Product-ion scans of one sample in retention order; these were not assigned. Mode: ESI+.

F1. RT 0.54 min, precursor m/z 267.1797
192.9862(11) | 202.9703(14) | 219.9847(5) | 220.9815(100) | 243.9972(7)

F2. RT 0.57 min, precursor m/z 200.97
84.9598(57) | 86.9558(3) | 102.9702(11) | 116.9882(4) | 120.9808(3) | 128.0192(3) | 134.9633(4) | 134.9988(23) | 153.0094(11) | 162.9938(24) | 172.9780(11) | 190.9529(5) | 190.9886(100) | 200.9729(25)

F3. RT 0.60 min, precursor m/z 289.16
90.9766(100) | 220.9346(34) | 289.1618(38)

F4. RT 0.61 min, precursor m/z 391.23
80.9479(30) | 82.9450(9) | 96.9218(31) | 98.9190(17) | 149.0233(48) | 164.9197(2) | 167.0337(2) | 196.8644(2) | 206.8929(2) | 332.7766(2) | 391.2302(100)

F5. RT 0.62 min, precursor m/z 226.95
83.0855(3) | 100.1120(100) | 124.8973(9) | 166.9157(40) | 182.1071(10) | 195.1195(3) | 209.1646(35)

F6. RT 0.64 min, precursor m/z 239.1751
84.0809(7) | 102.0913(15) | 105.0699(4) | 121.0648(5) | 133.0648(8) | 149.0598(16) | 151.0754(22) | 163.0754(6) | 194.1178(100) | 208.1333(59) | 221.1650(3) | 224.1284(7)

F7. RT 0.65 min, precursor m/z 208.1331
79.0543(6) | 91.0541(9) | 103.0541(3) | 105.0698(36) | 133.0646(34) | 151.0752(100) | 163.0752(13) | 165.0909(3) | 208.1330(52)

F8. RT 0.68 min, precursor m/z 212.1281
121.0648(17) | 149.0598(52) | 167.0704(14) | 194.1176(100) | 212.1281(11)

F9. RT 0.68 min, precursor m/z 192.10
88.0215(12) | 98.0600(4) | 118.0861(3) | 119.0491(29) | 119.9936(100) | 147.0441(8) | 149.0598(7) | 160.0973(4) | 165.0547(27) | 174.1127(5) | 192.1020(45)

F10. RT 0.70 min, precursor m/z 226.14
105.0699(3) | 121.0648(16) | 133.0647(6) | 149.0598(42) | 151.0754(15) | 163.0753(6) | 167.0703(6) | 181.0858(9) | 194.1176(100) | 208.0987(4) | 208.1332(27) | 226.1434(4)

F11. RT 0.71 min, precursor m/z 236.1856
84.0809(6) | 102.0913(43) | 120.1019(4) | 218.1750(4) | 236.1856(100)

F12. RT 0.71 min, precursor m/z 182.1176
91.0542(5) | 119.0492(49) | 137.0597(17) | 159.0131(3) | 164.1070(100) | 182.1174(4)

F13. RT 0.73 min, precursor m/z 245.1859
83.0857(4) | 100.1121(95) | 117.1386(7) | 209.1649(24) | 210.1487(4) | 227.1756(10) | 245.1859(100)

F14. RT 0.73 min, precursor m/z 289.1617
198.9568(4) | 216.9678(3) | 244.0153(39) | 271.1059(4) | 289.1605(100)

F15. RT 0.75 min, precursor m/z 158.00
78.9972(10) | 97.0076(41) | 106.9919(49) | 125.0025(100)

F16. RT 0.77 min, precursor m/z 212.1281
121.0647(15) | 135.0439(4) | 149.0597(52) | 151.0753(8) | 163.0753(3) | 167.0339(8) | 167.0703(18) | 180.1019(10) | 194.1175(100) | 212.1279(7)

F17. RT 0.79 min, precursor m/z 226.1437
105.0698(10) | 133.0647(19) | 149.0597(6) | 151.0753(49) | 163.0753(17) | 181.0858(6) | 194.1175(13) | 208.1332(100) | 226.1434(5)

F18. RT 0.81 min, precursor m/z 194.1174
88.0215(10) | 91.0543(4) | 107.0489(3) | 121.0648(66) | 133.0646(4) | 135.0440(6) | 141.9705(3) | 142.9786(3) | 149.0598(100) | 151.0753(10) | 167.0703(17) | 170.9736(6) | 194.1176(98)

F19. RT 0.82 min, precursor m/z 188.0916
82.0652(11) | 83.0492(29) | 84.0445(40) | 85.0284(20) | 86.0601(9) | 98.0600(7) | 110.0601(19) | 111.0441(69) | 126.0550(31) | 128.0706(100) | 129.0547(7) | 152.0706(10) | 170.0812(43) | 188.0921(14)

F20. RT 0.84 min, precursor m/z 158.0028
78.9972(10) | 97.0076(42) | 106.9919(50) | 125.0025(100)

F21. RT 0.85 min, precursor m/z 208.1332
79.0543(5) | 91.0542(8) | 105.0698(34) | 133.0647(31) | 151.0753(100) | 163.0753(12) | 165.0911(3) | 208.1332(51)

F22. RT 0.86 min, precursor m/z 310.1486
84.0443(13) | 85.0284(18) | 87.0441(15) | 98.0600(11) | 116.0707(18) | 130.0865(31) | 131.0704(10) | 146.0811(23) | 260.1130(14) | 264.8676(16) | 274.1278(23) | 278.1234(11) | 292.1381(80) | 310.1495(100)

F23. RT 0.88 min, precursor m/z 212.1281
121.0648(19) | 135.0439(4) | 149.0598(53) | 151.0755(3) | 167.0342(4) | 167.0703(34) | 180.1018(8) | 194.1176(100) | 212.1276(10)

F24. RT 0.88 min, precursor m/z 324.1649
84.0444(23) | 85.0284(37) | 87.0439(23) | 98.0599(34) | 112.0503(44) | 128.0705(24) | 130.0862(49) | 142.0861(20) | 146.0813(100) | 160.0967(67) | 178.1075(29) | 181.0492(23) | 292.1389(36) | 306.1550(72)

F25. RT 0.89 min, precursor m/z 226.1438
105.0698(10) | 121.0648(6) | 133.0647(18) | 149.0597(16) | 151.0754(46) | 163.0753(17) | 181.0858(8) | 194.1175(41) | 208.1332(100) | 226.1436(6)

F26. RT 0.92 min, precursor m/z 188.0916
82.0653(1) | 83.0493(3) | 84.0445(12) | 85.0285(4) | 86.0601(2) | 87.0441(2) | 100.0758(2) | 110.0602(3) | 111.0441(4) | 126.0550(4) | 128.0706(11) | 146.0814(2) | 170.0813(3) | 188.0918(100)

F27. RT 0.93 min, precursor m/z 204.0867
84.0445(66) | 98.0600(6) | 126.0550(100) | 138.0549(22) | 144.0657(10) | 154.0499(3) | 168.0663(4) | 172.0603(3) | 186.0756(4) | 204.0864(9)

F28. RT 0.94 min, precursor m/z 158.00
78.9972(10) | 97.0076(43) | 106.9919(50) | 125.0025(100)

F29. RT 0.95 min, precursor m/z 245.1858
83.0855(5) | 100.1121(100) | 111.0440(6) | 117.1387(9) | 209.1648(20) | 227.1759(10) | 245.1857(96)

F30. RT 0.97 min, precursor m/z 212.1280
121.0647(17) | 149.0596(53) | 167.0702(11) | 194.1174(100) | 212.1280(6)

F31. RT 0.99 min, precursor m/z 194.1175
91.0541(3) | 107.0491(4) | 121.0648(52) | 135.0440(22) | 149.0598(71) | 151.0753(5) | 167.0703(12) | 194.1178(100)

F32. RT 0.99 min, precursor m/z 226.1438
91.0542(3) | 105.0699(10) | 121.0648(4) | 133.0648(19) | 149.0598(11) | 151.0754(49) | 163.0754(17) | 181.0858(7) | 194.1176(26) | 208.1332(100) | 226.1435(6)

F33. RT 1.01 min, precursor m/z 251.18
99.0801(3) | 117.0910(51) | 135.0801(10) | 163.0753(100) | 165.0544(3) | 175.1327(7) | 181.0857(14) | 192.1019(36) | 206.0817(9) | 206.1178(48) | 233.0916(11) | 233.1286(8) | 251.1775(21)

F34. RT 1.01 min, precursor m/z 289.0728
198.9576(10) | 216.9689(5) | 244.0153(100)

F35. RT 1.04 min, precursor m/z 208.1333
79.0543(7) | 91.0543(12) | 105.0699(36) | 123.0804(3) | 133.0648(27) | 151.0755(100) | 163.0390(9) | 163.0754(14) | 165.0910(4) | 181.0497(7) | 184.9694(5) | 190.0863(4) | 208.1332(94)

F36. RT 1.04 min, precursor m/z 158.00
78.9972(10) | 97.0076(43) | 106.9919(48) | 125.0025(100)

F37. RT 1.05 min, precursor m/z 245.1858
83.0855(5) | 100.1121(97) | 111.0441(4) | 117.1390(8) | 209.1651(25) | 210.1489(4) | 227.0348(9) | 227.1755(13) | 245.1858(100)

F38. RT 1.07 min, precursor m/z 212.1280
84.0808(4) | 102.0913(6) | 121.0647(16) | 149.0597(54) | 151.0753(4) | 167.0338(7) | 167.0703(11) | 194.1176(100) | 212.1281(31)

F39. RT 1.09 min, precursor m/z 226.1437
105.0698(11) | 133.0647(20) | 149.0597(3) | 151.0753(49) | 163.0753(17) | 181.0495(10) | 181.0855(6) | 194.1175(9) | 208.0980(21) | 208.1331(100) | 226.1432(6)

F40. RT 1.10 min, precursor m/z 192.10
88.0215(14) | 119.0491(21) | 119.9936(100) | 123.9642(5) | 147.0439(5) | 149.0592(4) | 165.0548(12) | 192.1015(39)

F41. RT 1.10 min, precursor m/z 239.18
84.0821(14) | 102.0925(31) | 121.0648(6) | 149.0598(19) | 151.0753(4) | 176.1072(4) | 194.1175(100) | 215.1227(4) | 221.1649(5) | 224.1281(17) | 239.1761(3)

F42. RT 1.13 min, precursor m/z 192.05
88.0216(11) | 119.0492(12) | 119.9936(100) | 147.0442(4) | 165.0546(8) | 192.0510(34)

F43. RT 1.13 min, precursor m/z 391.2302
149.0234(74) | 167.0342(7) | 391.2313(100)

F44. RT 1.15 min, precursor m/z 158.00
78.9972(10) | 97.0076(44) | 106.9919(50) | 125.0025(100)

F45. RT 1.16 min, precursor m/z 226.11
105.0698(9) | 133.0647(19) | 151.0753(45) | 163.0389(3) | 163.0753(16) | 181.0496(5) | 181.0857(6) | 194.1175(5) | 208.0977(28) | 208.1331(100)

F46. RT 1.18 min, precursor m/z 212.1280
121.0648(17) | 149.0598(49) | 151.0754(7) | 167.0705(12) | 194.1176(100) | 212.1287(7)

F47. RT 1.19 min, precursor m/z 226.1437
105.0698(10) | 133.0647(19) | 151.0754(48) | 163.0390(3) | 163.0753(16) | 181.0496(6) | 181.0856(5) | 194.1175(4) | 208.0977(29) | 208.1331(100) | 226.1435(5)

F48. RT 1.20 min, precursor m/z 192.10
88.0216(11) | 119.0491(12) | 119.9936(100) | 165.0547(9) | 192.1015(18)

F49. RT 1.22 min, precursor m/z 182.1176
91.0542(5) | 119.0491(48) | 137.0597(19) | 164.1070(100) | 182.1170(5)

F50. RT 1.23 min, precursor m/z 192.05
88.0216(10) | 119.0492(14) | 119.9936(100) | 147.0440(3) | 165.0547(10) | 192.0511(37)

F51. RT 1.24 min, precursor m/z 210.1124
119.0491(8) | 147.0440(6) | 165.0547(100) | 192.1019(90) | 210.1123(24)

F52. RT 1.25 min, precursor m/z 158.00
78.9971(10) | 97.0076(42) | 106.9919(49) | 125.0025(100)

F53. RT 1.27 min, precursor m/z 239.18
102.0913(4) | 121.0648(6) | 149.0598(17) | 194.1176(100) | 221.1650(7) | 239.1797(4)

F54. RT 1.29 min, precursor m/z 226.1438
105.0699(10) | 133.0647(20) | 151.0754(48) | 163.0754(17) | 181.0861(5) | 208.1333(100) | 226.1432(5)

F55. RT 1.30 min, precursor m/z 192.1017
88.0216(12) | 119.0491(56) | 119.9936(100) | 123.9642(4) | 147.0440(18) | 149.0601(11) | 165.0547(48) | 192.1016(86)

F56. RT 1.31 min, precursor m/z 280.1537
105.1427(1) | 125.8554(1) | 214.8362(1) | 234.1485(2) | 252.1620(1) | 262.0808(1) | 262.1070(2) | 262.1461(1) | 280.1545(100)

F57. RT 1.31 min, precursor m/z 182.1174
91.0542(5) | 119.0491(48) | 137.0597(17) | 164.1071(100) | 182.1173(4)

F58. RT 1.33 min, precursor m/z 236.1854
84.0810(5) | 102.0913(43) | 120.1022(3) | 176.1071(4) | 218.1178(4) | 218.1748(3) | 236.1856(100)

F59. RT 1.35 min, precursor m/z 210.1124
119.0491(6) | 147.0440(6) | 165.0547(100) | 192.1018(72) | 210.1124(24)

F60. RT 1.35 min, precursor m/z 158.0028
78.9972(11) | 97.0076(44) | 106.9919(50) | 125.0025(100)

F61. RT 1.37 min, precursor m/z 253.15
124.0757(6) | 133.0648(9) | 147.0441(9) | 151.0754(26) | 163.0394(6) | 180.1016(17) | 181.0494(27) | 190.0860(12) | 192.1018(37) | 208.0969(83) | 208.1330(100) | 208.9855(5) | 221.1650(9) | 235.1441(37)

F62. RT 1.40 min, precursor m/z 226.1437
105.0698(11) | 133.0647(19) | 151.0753(49) | 163.0753(17) | 181.0859(6) | 194.1175(4) | 208.1332(100) | 226.1431(7)

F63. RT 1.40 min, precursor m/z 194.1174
91.0542(7) | 107.0492(2) | 121.0648(14) | 121.9893(2) | 135.0440(30) | 141.9702(1) | 149.0597(21) | 151.0754(7) | 163.0388(3) | 165.0909(2) | 167.0701(3) | 170.9730(2) | 176.1073(3) | 194.1175(100)

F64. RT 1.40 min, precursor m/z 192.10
88.0215(7) | 91.0542(4) | 119.0491(60) | 119.9936(75) | 123.9643(3) | 147.0439(16) | 147.9570(5) | 149.0593(12) | 165.0546(54) | 192.1014(100)

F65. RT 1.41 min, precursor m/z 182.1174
91.0542(5) | 119.0491(46) | 137.0597(16) | 164.1070(100) | 182.1173(3)

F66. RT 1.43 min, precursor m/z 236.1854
84.0808(5) | 102.0913(45) | 120.1020(3) | 218.1750(3) | 236.1854(100)

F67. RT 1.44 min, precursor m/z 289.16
112.0215(2) | 135.0815(1) | 140.0166(2) | 186.0223(11) | 214.0163(4) | 243.0424(7) | 244.0146(9) | 271.1083(4) | 289.1602(100)

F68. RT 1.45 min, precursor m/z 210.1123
119.0491(10) | 147.0440(10) | 165.0546(78) | 192.1018(100) | 210.1124(18)

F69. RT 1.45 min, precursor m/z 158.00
78.9971(11) | 97.0075(40) | 106.9919(51) | 125.0024(100)

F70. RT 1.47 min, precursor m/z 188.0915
83.0492(5) | 84.0444(33) | 86.0601(19) | 96.0443(14) | 110.0600(5) | 111.0439(11) | 114.0549(37) | 126.0549(36) | 128.0705(100) | 129.0545(6) | 146.0811(70) | 156.0653(35) | 170.0812(10) | 188.0920(18)

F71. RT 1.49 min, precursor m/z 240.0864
133.0646(4) | 151.0755(10) | 163.0749(4) | 177.0180(4) | 194.1170(6) | 195.0287(58) | 195.0653(10) | 195.1219(22) | 208.0970(18) | 208.1329(25) | 222.0762(100) | 222.1092(16) | 222.1467(5) | 240.0861(25)

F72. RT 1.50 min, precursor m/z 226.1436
105.0699(10) | 133.0647(19) | 149.0597(3) | 151.0754(50) | 163.0754(17) | 181.0861(7) | 194.1174(7) | 208.1332(100) | 226.1430(6)

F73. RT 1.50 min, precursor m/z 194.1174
91.0542(9) | 102.0550(1) | 107.0489(3) | 121.0647(12) | 121.9895(1) | 135.0440(41) | 149.0598(18) | 151.0760(3) | 163.0392(5) | 167.0709(3) | 170.9731(2) | 176.1068(2) | 194.1175(100)

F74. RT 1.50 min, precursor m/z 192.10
88.0213(7) | 91.0542(5) | 119.0491(67) | 119.9935(58) | 123.9645(5) | 133.0643(2) | 147.0441(15) | 147.9572(5) | 149.0597(12) | 160.0872(12) | 165.0546(46) | 174.0914(2) | 174.1121(2) | 192.1016(100)

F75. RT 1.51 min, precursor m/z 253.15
83.0492(9) | 133.0647(9) | 147.0439(41) | 151.0751(22) | 162.0909(4) | 180.1015(15) | 190.0861(16) | 192.1020(18) | 207.1131(7) | 208.0970(34) | 208.1330(78) | 221.1653(11) | 235.1084(12) | 235.1440(100)

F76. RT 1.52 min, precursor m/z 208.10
105.0700(7) | 133.0648(7) | 151.0755(25) | 163.0390(100) | 163.0751(3) | 184.9690(5) | 208.0972(44)

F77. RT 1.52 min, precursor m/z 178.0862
88.0215(6) | 105.0331(3) | 119.0492(10) | 133.0284(9) | 151.0390(100) | 178.0860(31)

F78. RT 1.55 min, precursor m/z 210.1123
119.0491(10) | 147.0440(11) | 165.0547(94) | 179.0337(4) | 192.1018(100) | 210.1124(17)

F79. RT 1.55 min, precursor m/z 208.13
105.0698(6) | 133.0647(5) | 151.0753(21) | 163.0390(100) | 184.9689(5)

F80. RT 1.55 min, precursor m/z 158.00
78.9972(10) | 97.0076(41) | 106.9919(49) | 125.0025(100)

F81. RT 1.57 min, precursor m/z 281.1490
77.0702(1) | 83.0492(1) | 123.0790(2) | 134.0965(8) | 147.0799(1) | 162.0410(1) | 176.1072(1) | 208.1319(1) | 219.1123(1) | 245.1283(18) | 263.1023(4) | 263.1388(26) | 264.1211(1) | 281.1501(100)

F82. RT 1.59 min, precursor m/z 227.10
100.1120(64) | 106.0735(6) | 134.0680(13) | 151.0753(14) | 152.0788(37) | 164.0342(9) | 164.0791(14) | 182.0448(76) | 182.0899(6) | 195.1214(9) | 209.0938(7) | 209.1365(100) | 209.1648(18) | 227.1028(29)

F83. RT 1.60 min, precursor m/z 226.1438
91.0542(3) | 105.0699(12) | 133.0647(20) | 149.0598(5) | 151.0754(49) | 163.0754(17) | 181.0860(8) | 194.1175(11) | 208.1333(100) | 226.1429(6)

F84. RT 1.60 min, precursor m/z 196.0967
133.0283(10) | 151.0390(63) | 151.0752(11) | 178.0863(100) | 196.0968(18)

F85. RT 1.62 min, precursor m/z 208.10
105.0699(7) | 133.0647(7) | 151.0754(22) | 163.0390(100) | 184.9694(5) | 208.0969(41)

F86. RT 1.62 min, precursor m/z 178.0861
105.0333(4) | 119.0491(4) | 133.0284(9) | 151.0390(100) | 178.0862(22)

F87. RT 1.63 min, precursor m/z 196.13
133.0283(11) | 151.0390(65) | 151.0752(11) | 178.0862(100)

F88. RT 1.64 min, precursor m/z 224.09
84.0809(4) | 102.0914(4) | 179.0340(100) | 179.0699(35) | 206.0813(60) | 224.0919(43)

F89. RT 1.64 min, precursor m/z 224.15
84.0808(5) | 102.0913(4) | 179.0339(100) | 179.0699(34) | 206.0812(53) | 224.1464(11)

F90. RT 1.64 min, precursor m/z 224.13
84.0808(4) | 102.0912(4) | 179.0339(100) | 179.0698(32) | 206.0812(55) | 224.1278(5)

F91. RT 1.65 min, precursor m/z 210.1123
119.0491(9) | 147.0439(9) | 165.0547(98) | 179.0340(8) | 192.1019(100) | 210.1127(21)

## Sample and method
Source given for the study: environmental samples
Mass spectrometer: Q Exactive
Preparation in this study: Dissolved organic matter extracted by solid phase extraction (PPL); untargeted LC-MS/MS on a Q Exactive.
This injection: material: coral reef dissolved organic matter (PPL extract); extract: solid phase extraction PPL; setting: coral reef incubation experiment
Project: Coral reef DOM - REACTOME Hawaii 2017
Tags: Coral, Incubation, Marine DOM
